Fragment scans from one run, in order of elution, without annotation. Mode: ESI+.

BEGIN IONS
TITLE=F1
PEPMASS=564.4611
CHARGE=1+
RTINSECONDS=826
265.1753 9
270.2692 100
508.4099 23
546.4524 17
564.4642 56
END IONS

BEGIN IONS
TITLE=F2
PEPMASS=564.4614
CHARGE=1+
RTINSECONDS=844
265.1394 7
270.2624 94
507.4283 13
508.3886 100
536.4588 4
546.4617 20
END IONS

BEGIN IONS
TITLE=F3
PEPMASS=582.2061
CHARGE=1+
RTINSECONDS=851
237.0793 100
238.0798 28
311.0983 10
312.0989 4
END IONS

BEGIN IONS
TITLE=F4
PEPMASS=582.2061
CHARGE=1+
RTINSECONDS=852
237.2087 52
311.1727 7
371.1233 8
532.4516 10
533.1345 100
END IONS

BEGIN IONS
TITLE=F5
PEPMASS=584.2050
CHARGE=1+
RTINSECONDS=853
237.0891 27
238.0800 12
239.0865 14
372.1141 3
373.0957 4
534.1685 47
535.1298 100
END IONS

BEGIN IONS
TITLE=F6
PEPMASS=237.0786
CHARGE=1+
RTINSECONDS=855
81.0238 4
104.1440 100
105.1436 17
123.1047 4
159.0175 5
163.1510 3
171.1496 7
172.0674 11
177.0229 20
179.1427 14
195.2007 4
196.0089 10
201.2069 7
207.2328 4
209.2061 5
218.2264 24
219.1749 72
220.2097 4
END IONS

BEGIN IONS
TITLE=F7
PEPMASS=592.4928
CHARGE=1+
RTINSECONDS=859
298.3204 56
299.2759 2
321.2078 10
574.5162 21
592.4942 100
END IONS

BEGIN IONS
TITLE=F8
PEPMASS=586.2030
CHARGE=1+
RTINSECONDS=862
237.0792 68
238.0799 40
239.0760 100
240.0771 24
241.0729 16
270.2789 24
313.0971 6
314.0980 4
530.3847 3
END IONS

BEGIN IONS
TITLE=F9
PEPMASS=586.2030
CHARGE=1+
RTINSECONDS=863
237.0623 10
238.0431 6
239.0232 19
240.1140 4
241.0574 3
270.2352 8
375.0146 3
530.4338 5
535.4069 4
536.2293 13
537.1312 100
568.3961 4
END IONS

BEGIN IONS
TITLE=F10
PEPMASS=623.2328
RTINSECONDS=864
143.1283 9
157.1539 13
169.1631 15
171.0580 15
173.1092 10
183.1464 10
201.1029 10
211.1551 11
213.1168 12
239.1603 15
293.1855 11
313.2495 100
337.2710 14
367.2456 25
533.4558 15
563.1760 14
567.3731 10
605.3353 11
END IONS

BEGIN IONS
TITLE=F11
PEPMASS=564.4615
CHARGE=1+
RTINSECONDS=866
265.1324 12
270.2648 100
508.4050 25
546.4536 18
END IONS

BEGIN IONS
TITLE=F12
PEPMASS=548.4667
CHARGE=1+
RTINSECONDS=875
219.1759 18
270.2520 100
305.1588 8
492.3508 9
530.3504 4
END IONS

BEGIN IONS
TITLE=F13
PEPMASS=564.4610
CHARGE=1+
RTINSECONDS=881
237.1633 4
265.1389 11
270.2810 100
507.4215 11
508.3756 82
536.4569 5
546.4635 27
END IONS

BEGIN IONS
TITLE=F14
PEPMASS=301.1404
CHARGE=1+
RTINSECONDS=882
147.1368 2
187.1421 3
200.2291 3
224.9277 2
239.2245 1
240.2596 9
241.0233 4
242.8423 2
245.1094 15
255.1915 2
257.3087 3
258.1393 2
259.3226 6
282.2136 7
283.0907 14
284.1602 2
292.1941 2
301.1359 100
END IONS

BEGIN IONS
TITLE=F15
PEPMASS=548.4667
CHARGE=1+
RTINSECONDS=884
219.1523 20
270.2300 100
305.1437 9
492.3686 11
530.3009 8
END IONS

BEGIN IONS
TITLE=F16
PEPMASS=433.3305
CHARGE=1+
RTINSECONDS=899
85.1003 42
99.0937 16
127.0998 60
141.1288 69
149.0031 49
275.0308 100
289.1127 87
293.1637 19
307.2022 19
320.9325 7
322.9491 7
345.0838 4
415.3191 5
416.1785 6
END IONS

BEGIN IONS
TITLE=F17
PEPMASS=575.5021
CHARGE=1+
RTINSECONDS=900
123.0943 14
135.0754 13
137.1210 12
147.1133 10
149.1188 13
161.1069 13
163.1109 20
175.1514 18
177.1685 12
239.1939 57
245.2137 24
263.2199 100
301.2394 12
313.2550 12
319.2579 99
501.4863 26
519.4892 10
557.4745 10
END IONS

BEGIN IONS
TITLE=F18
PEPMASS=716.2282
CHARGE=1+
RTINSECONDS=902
147.0656 5
149.0448 9
207.0324 5
221.0843 5
223.0635 14
225.0430 6
237.0792 65
266.9989 19
281.0509 32
285.0094 20
299.0616 13
311.0982 4
341.0174 58
355.0699 100
359.0283 23
371.1010 5
429.0882 16
END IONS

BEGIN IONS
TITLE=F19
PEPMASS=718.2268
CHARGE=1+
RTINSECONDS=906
149.0452 10
184.0732 100
223.0634 9
237.0791 59
238.0805 16
239.0761 16
281.0506 19
285.0093 12
287.0068 9
341.0169 25
342.0179 14
343.0155 26
355.0700 45
356.0696 28
357.0674 61
359.0293 10
361.0250 13
431.0863 10
END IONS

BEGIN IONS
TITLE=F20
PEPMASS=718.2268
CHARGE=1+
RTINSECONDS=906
184.0159 12
355.0278 15
356.1147 7
357.0992 15
371.0563 16
372.1317 9
373.0595 17
429.0657 35
430.0869 27
431.0740 81
445.0878 17
446.0777 13
447.1046 34
521.1715 6
653.0095 17
668.0045 11
669.1240 100
683.1433 62
END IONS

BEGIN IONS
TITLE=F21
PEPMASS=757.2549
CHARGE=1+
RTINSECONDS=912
183.9337 30
431.4215 10
475.2896 11
573.1819 10
615.3781 38
616.4160 37
633.5455 18
637.3509 12
641.2037 12
671.6134 24
672.4406 22
675.4609 11
697.2159 81
698.5257 100
699.4987 24
721.2861 15
738.3812 26
739.5153 46
END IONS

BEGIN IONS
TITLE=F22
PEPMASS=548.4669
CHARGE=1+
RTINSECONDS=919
219.1467 27
270.2575 100
305.1735 13
492.3999 9
530.4750 7
END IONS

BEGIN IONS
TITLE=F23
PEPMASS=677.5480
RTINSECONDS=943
184.0733 100
185.0768 27
186.0775 11
END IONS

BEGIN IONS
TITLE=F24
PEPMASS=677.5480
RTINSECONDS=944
184.0704 100
185.0023 21
658.5544 11
659.5363 4
END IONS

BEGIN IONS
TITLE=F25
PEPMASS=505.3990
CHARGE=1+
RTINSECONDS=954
281.0545 11
329.3534 26
374.9481 13
377.6738 11
384.2883 13
429.4579 12
431.3446 12
445.2542 51
446.8997 21
448.2114 17
461.3038 15
463.4178 14
469.5746 13
476.7614 16
486.5899 26
487.4156 100
488.3217 15
496.8629 66
END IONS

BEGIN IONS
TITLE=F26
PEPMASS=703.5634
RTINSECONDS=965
184.1598 100
185.0179 18
186.0067 3
684.6021 13
685.5986 4
END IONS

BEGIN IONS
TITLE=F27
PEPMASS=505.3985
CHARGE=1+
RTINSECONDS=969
227.9587 5
284.2613 5
293.1661 9
301.1713 4
309.2633 4
427.2137 4
429.3293 4
431.6741 3
445.5418 8
447.3477 7
469.5154 13
475.3575 5
476.4560 8
486.5261 14
487.4240 46
488.3501 9
496.7665 100
497.4641 26
END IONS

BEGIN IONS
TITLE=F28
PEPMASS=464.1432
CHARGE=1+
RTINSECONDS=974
147.0656 9
149.0446 12
151.0412 5
236.2368 12
324.9637 3
341.0174 17
342.0168 19
343.0154 100
359.0240 8
360.0275 7
361.0261 39
431.0851 23
END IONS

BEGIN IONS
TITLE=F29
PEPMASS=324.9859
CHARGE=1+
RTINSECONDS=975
111.1272 11
152.1311 16
177.1689 25
211.2338 45
217.0823 25
231.1743 13
251.2032 43
264.2724 23
265.0915 21
266.1819 29
267.2687 10
279.2432 100
280.2277 48
280.9384 12
288.7437 22
291.1139 23
293.2891 50
307.3649 75
END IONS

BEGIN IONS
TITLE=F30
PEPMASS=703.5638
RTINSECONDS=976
184.0020 100
185.0008 24
186.0480 5
684.5330 11
685.5237 6
END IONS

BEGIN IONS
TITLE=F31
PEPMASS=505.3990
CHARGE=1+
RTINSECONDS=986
237.1632 6
266.3209 5
281.0869 9
329.3057 10
344.0752 6
417.1248 11
421.1637 5
445.2570 28
447.1906 18
449.0088 10
461.4518 8
469.2280 9
473.3285 6
487.5354 56
488.3765 10
489.1243 5
496.0824 8
497.0059 100
END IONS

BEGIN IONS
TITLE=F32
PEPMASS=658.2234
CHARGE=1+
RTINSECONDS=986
163.0604 8
237.0793 100
238.0798 31
239.0760 41
311.0984 5
313.0949 4
END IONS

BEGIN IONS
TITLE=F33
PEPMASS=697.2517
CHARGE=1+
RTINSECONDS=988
309.3384 3
514.5206 3
516.6119 14
517.5612 9
534.6021 4
637.4058 4
638.5377 100
639.6481 5
678.8862 7
679.7008 17
680.6140 4
END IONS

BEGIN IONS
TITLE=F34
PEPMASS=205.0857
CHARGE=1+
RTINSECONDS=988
125.1643 39
157.9230 26
168.0784 37
191.0008 91
205.0878 100
END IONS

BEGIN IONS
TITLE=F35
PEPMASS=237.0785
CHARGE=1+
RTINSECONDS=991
104.0143 100
105.1045 7
130.9269 4
139.1729 5
146.1096 6
159.0593 5
171.2237 7
176.9912 11
179.1155 7
193.1723 8
206.9147 7
209.1013 7
218.2017 8
219.1673 54
END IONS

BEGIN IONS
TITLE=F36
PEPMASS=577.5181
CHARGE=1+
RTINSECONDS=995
121.0226 3
123.0329 6
125.0760 3
135.0642 10
137.0625 6
149.1107 7
151.1781 6
163.1596 4
165.1117 5
221.1520 5
237.1700 7
239.2079 40
247.1927 15
265.2103 86
267.2115 3
321.2304 12
503.4561 14
577.5109 100
END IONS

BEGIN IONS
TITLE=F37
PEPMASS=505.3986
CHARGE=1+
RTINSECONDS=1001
265.2882 5
283.1035 8
328.9234 9
352.0986 5
393.2423 6
407.8648 7
445.2675 12
447.2320 5
461.0366 5
469.5379 10
486.3753 12
487.4393 43
488.4006 14
489.0702 6
493.4006 10
494.1948 5
496.8555 100
497.5045 19
END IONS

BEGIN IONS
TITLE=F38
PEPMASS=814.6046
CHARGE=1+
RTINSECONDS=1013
109.1015 4
133.0034 3
146.9818 27
184.0733 100
191.2447 4
277.2731 4
291.0689 4
328.0728 5
363.4102 3
368.3540 4
389.3219 3
403.7961 3
609.4938 14
611.9741 5
630.1584 4
631.4693 90
755.4563 13
814.5958 21
END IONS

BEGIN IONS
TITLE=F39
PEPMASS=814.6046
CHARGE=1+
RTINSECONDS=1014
184.0289 5
631.4302 14
755.4419 100
756.6094 37
782.5807 6
796.5422 5
END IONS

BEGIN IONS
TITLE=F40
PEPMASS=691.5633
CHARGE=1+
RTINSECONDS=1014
124.9997 4
184.0733 100
185.0768 28
186.0775 12
END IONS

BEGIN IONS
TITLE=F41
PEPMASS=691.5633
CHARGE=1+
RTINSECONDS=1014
184.0407 100
184.9622 21
185.9851 4
672.5221 11
673.5349 5
END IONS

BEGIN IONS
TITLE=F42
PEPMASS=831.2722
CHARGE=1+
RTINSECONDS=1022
184.0329 41
250.2449 5
488.5755 5
506.5547 5
646.5175 5
647.5424 17
648.5054 3
770.6813 17
771.5388 100
772.5140 21
END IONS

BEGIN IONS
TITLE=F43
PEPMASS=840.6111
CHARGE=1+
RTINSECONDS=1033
146.9817 16
184.0733 100
478.3290 4
524.3128 6
619.4642 5
635.5005 4
657.4844 24
END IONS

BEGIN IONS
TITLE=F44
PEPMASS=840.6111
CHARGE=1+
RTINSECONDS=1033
184.0515 10
524.3632 5
627.4754 5
655.6462 4
657.5202 16
777.5267 5
778.5264 3
780.5164 9
781.4577 100
782.4731 9
802.5577 22
803.5250 6
804.4739 4
822.3975 4
END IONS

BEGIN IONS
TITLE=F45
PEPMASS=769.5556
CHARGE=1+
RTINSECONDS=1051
183.9996 100
185.0133 20
186.0198 4
645.5320 10
646.5038 11
710.4525 3
END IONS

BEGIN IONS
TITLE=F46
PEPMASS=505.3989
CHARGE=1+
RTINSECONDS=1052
266.2669 33
268.1643 10
283.1900 5
297.3505 5
321.1317 8
329.2957 5
393.3757 12
398.4211 5
399.6942 4
407.2478 6
445.3104 36
446.2387 24
447.3009 7
459.4971 8
487.4909 47
488.5164 13
495.8182 6
496.9840 100
END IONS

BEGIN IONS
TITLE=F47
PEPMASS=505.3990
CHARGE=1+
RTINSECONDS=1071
265.0576 13
277.3333 12
283.1410 21
342.2088 11
362.2618 16
379.2593 11
423.1502 17
445.5215 13
446.4747 23
447.3593 13
463.7704 11
469.3651 21
475.5283 12
486.5072 28
487.5109 83
488.4091 32
496.9158 100
497.6519 15
END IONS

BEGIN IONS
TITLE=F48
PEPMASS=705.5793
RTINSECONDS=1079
184.0713 100
185.0283 19
686.6198 13
687.6078 4
END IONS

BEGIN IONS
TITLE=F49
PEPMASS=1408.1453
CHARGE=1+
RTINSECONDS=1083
98.9840 3
124.9998 10
184.0733 100
185.0768 11
END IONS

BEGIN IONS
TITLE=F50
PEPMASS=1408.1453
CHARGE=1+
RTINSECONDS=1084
685.6500 3
703.7950 100
704.6016 82
705.4860 18
717.5956 3
718.5808 4
886.1420 5
886.8912 55
887.6938 59
888.5913 16
END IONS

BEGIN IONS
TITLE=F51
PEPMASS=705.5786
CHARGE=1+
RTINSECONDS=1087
184.0581 100
184.9911 20
686.5670 13
687.5555 3
END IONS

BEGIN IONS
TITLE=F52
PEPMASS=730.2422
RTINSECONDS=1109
184.0629 54
237.0447 14
681.1970 100
711.8014 6
END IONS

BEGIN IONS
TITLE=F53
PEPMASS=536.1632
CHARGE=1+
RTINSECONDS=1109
147.0656 21
149.0448 34
221.0843 12
223.0636 8
281.0510 100
299.0616 39
326.9658 16
341.0176 15
344.9764 11
359.0284 6
415.0366 38
END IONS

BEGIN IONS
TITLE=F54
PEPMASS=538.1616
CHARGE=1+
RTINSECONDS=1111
147.0654 33
149.0447 49
149.0618 9
151.0412 12
221.0841 17
223.0651 10
281.0508 95
282.0511 43
283.0481 100
299.0613 37
300.0616 15
301.0587 39
328.9631 17
343.0153 21
346.9740 13
415.0352 13
416.0365 13
417.0345 72
END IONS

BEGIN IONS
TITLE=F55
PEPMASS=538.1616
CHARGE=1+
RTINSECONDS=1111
281.0154 10
282.0153 4
283.0268 13
504.0076 4
505.0429 41
520.3164 14
521.1130 100
END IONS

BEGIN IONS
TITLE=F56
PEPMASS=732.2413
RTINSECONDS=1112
184.0733 100
185.0769 12
186.0775 4
237.0793 13
238.0798 4
END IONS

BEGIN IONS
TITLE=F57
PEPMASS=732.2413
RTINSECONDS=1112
184.0625 67
185.1123 4
237.0314 10
238.0274 4
239.0493 4
682.1731 22
683.1689 100
END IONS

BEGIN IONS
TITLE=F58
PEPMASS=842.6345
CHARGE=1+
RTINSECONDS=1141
124.9991 3
146.9816 37
184.0732 84
513.2360 4
637.5175 19
659.5001 100
783.4911 15
END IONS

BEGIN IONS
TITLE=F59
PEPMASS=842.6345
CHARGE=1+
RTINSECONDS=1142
659.5693 12
783.5209 100
784.7079 30
END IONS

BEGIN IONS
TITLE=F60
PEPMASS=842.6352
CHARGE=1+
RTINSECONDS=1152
94.0171 5
112.9853 5
124.9963 5
130.9197 5
133.9968 4
146.9811 10
184.0730 100
271.9389 5
343.2908 5
372.7912 6
389.9493 5
467.9886 5
534.1955 4
564.2726 5
659.5032 17
724.7632 5
728.0119 5
821.2147 5
END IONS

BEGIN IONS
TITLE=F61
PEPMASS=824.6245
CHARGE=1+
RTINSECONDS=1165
184.0416 20
544.3192 18
625.5501 3
641.5049 3
764.5471 12
765.4809 100
766.5736 67
788.7153 3
792.6213 10
806.5143 5
END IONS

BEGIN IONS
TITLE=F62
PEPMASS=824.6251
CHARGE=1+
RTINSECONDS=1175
183.9966 100
185.0109 23
186.1109 6
764.5473 6
765.4486 29
END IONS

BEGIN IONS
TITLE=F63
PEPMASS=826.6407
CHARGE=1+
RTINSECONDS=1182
184.0722 51
462.4019 7
464.3556 9
504.0865 5
538.2777 4
589.4551 4
628.8799 5
643.5433 10
728.5347 5
729.5175 3
764.6057 5
766.8369 13
767.5991 100
768.5964 46
790.6102 5
797.7695 4
808.6353 18
809.7048 6
END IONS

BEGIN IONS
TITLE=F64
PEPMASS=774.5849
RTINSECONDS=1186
184.0710 84
185.0552 23
186.0392 8
385.2321 28
390.2914 100
715.6326 3
731.5836 4
756.5885 18
END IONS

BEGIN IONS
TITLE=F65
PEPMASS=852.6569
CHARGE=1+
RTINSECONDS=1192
184.0473 10
464.3360 12
465.3472 5
490.3714 14
579.5837 7
586.6575 6
669.4788 17
792.6088 14
793.5577 57
794.6237 100
816.9102 8
817.7760 7
820.6351 8
822.8922 8
823.5548 11
834.7673 8
835.7641 7
836.4307 4
END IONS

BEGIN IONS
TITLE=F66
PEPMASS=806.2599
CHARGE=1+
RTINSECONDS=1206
163.0604 3
184.0736 6
237.0793 100
238.0801 27
239.0760 29
311.0980 6
END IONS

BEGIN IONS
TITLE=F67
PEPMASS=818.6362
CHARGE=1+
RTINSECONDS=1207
183.9876 28
758.5668 10
759.5513 18
760.5707 100
END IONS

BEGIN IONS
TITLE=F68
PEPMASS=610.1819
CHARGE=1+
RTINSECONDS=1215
147.0657 9
149.0448 14
221.0844 38
239.0950 7
266.9991 22
281.0512 28
285.0096 20
299.0618 11
326.9659 5
344.9767 3
355.0700 100
400.9847 21
415.0369 11
418.9950 3
END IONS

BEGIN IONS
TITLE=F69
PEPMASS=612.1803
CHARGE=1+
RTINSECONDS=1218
147.0655 17
149.0447 27
221.0842 52
222.0846 14
223.0810 23
266.9987 26
268.9961 20
281.0508 28
282.0513 12
283.0482 24
285.0094 27
287.0067 17
299.0614 11
355.0699 61
356.0702 37
357.0673 100
402.9822 30
417.0340 13
END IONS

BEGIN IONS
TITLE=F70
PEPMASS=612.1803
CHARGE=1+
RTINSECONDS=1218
221.0685 5
281.0417 5
283.0299 4
355.0859 58
356.0731 34
357.0524 100
371.1540 3
373.0525 5
579.0395 11
595.0475 4
END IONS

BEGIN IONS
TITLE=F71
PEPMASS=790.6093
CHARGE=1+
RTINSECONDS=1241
124.9997 4
184.0732 100
185.0768 39
186.0775 45
187.0810 10
END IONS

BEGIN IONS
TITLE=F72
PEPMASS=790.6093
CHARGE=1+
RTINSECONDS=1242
184.0518 100
185.0057 46
186.0258 51
187.0468 10
END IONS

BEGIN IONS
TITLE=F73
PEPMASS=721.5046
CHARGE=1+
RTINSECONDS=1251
184.2287 29
280.3202 13
581.6653 4
597.5603 4
598.5717 5
607.5411 7
663.5418 100
664.5257 9
679.6411 8
704.5189 4
705.6309 11
END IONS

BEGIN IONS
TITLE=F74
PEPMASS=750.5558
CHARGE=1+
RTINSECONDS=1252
91.9548 4
106.9749 4
146.9824 9
148.1116 4
165.9386 5
184.0734 100
185.0768 30
186.0763 10
199.9283 4
263.9905 5
385.6658 5
387.2889 7
405.9279 4
439.1943 5
495.2550 6
496.2469 9
667.3641 4
673.8686 4
END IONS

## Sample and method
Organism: Homo sapiens
Extract: modified Folch chloroform/methanol
Method: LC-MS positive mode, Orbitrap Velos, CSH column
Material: plasma
Study: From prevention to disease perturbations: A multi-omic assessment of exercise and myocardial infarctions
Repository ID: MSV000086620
